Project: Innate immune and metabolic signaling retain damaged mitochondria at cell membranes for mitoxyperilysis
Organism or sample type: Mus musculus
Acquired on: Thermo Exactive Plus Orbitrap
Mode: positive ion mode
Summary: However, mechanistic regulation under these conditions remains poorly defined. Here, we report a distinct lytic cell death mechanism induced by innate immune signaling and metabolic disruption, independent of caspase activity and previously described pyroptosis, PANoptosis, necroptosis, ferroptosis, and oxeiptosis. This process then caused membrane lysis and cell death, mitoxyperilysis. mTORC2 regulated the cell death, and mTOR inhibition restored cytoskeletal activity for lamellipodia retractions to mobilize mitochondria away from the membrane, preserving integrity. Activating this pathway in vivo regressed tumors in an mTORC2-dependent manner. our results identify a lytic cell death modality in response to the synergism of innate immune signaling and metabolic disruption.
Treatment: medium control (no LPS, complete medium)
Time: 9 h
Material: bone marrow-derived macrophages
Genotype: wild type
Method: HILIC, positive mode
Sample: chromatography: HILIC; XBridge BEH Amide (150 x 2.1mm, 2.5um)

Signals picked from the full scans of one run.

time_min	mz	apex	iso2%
5.16	100.0755	6.7e5	-
5.16	168.1381	6.6e5	-
5.16	213.1479	6.3e5	-
5.16	151.1115	6.3e5	-
5.16	211.1324	5.0e5	-
5.16	194.1536	5.0e5	-
5.16	197.1170	4.8e5	-
5.16	193.1222	4.8e5	-
5.16	74.0800	3.9e5	-
5.16	227.1258	3.2e5	-
5.20	102.0548	1.9e6	-
5.20	429.1895	1.9e6	-
5.20	273.1090	1.7e6	-
5.20	143.0678	1.5e6	-
5.20	155.1177	1.1e6	-
5.20	104.1068	9.4e5	-
5.20	128.1180	8.7e5	-
5.20	199.1564	6.9e5	-
5.20	448.2892	6.1e5	-
5.20	107.0854	6.0e5	-
5.20	90.0912	5.3e5	-
5.20	186.1962	4.4e5	-
5.20	173.1170	3.4e5	-
5.20	195.0996	3.4e5	-
5.20	186.1486	2.8e5	-
5.23	143.1177	2.6e6	-
5.23	116.0817	1.7e6	-
5.23	808.5803	1.2e6	-
5.23	133.0858	9.6e5	-
5.23	746.6034	8.5e5	-
5.23	599.5022	7.2e5	-
5.23	629.5491	6.2e5	-
5.23	331.1076	5.1e5	-
5.23	177.1122	4.2e5	-
5.23	750.5390	2.9e5	-
5.27	885.5428	2.4e6	-
5.27	437.1923	1.8e6	-
5.27	603.5334	1.7e6	-
5.27	780.5482	1.5e6	-
5.27	730.5361	1.4e6	-
5.27	488.2997	1.4e6	-
5.27	734.5673	1.2e6	-
5.27	881.5103	1.2e6	-
5.27	746.5676	6.9e5	-
5.27	179.0789	6.8e5	-
5.27	752.5165	6.1e5	-
5.27	416.2137	5.0e5	-
5.27	473.2635	4.9e5	-
5.27	121.9661	4.4e5	-
5.27	213.1093	3.6e5	-
5.27	198.1598	3.5e5	-
5.27	740.5543	3.4e5	-
5.27	879.4936	3.1e5	-
5.27	837.5430	2.3e5	-
5.27	131.1178	1.9e5	-
5.31	186.9950	2.0e6	-
5.31	268.9976	1.3e6	-
5.31	859.5270	1.3e6	-
5.31	726.5018	1.3e6	-
5.31	577.5176	8.5e5	-
5.31	201.0885	8.3e5	-
5.31	103.9554	7.2e5	-
5.31	718.5355	7.1e5	-
5.31	365.1922	6.6e5	-
5.31	756.5491	6.4e5	-
5.31	857.5109	6.3e5	-
5.31	168.1234	5.9e5	-
5.31	193.1309	5.6e5	-
5.31	132.9870	5.4e5	-
5.31	720.5518	5.3e5	-
5.31	740.5181	4.9e5	-
5.31	575.5018	4.8e5	-
5.31	766.5324	4.6e5	-
5.31	768.5487	4.6e5	-
5.31	810.5221	4.5e5	-
5.31	742.5340	3.8e5	-
5.31	105.9536	3.5e5	-
5.31	692.5558	3.4e5	-
5.31	788.5395	2.8e5	-
5.31	185.0482	2.6e5	-
5.31	189.0521	2.5e5	-
5.31	131.9616	2.0e5	-
5.35	170.1286	9.4e5	-
5.35	425.2133	8.2e5	-
5.35	130.1589	7.4e5	-
5.35	80.0493	6.8e5	-
5.35	784.5064	6.4e5	-
5.35	812.5388	6.0e5	-
5.35	79.0413	5.3e5	-
5.35	744.5518	5.2e5	-
5.35	441.2964	4.9e5	-
5.35	790.5561	4.7e5	-
5.35	762.5242	4.5e5	-
5.35	244.9533	4.4e5	-
5.35	831.4965	4.4e5	-
5.35	692.5196	3.8e5	-
5.35	177.0132	3.3e5	-
5.35	702.5404	3.3e5	-
5.35	209.1145	3.2e5	-
5.35	135.0891	3.2e5	-
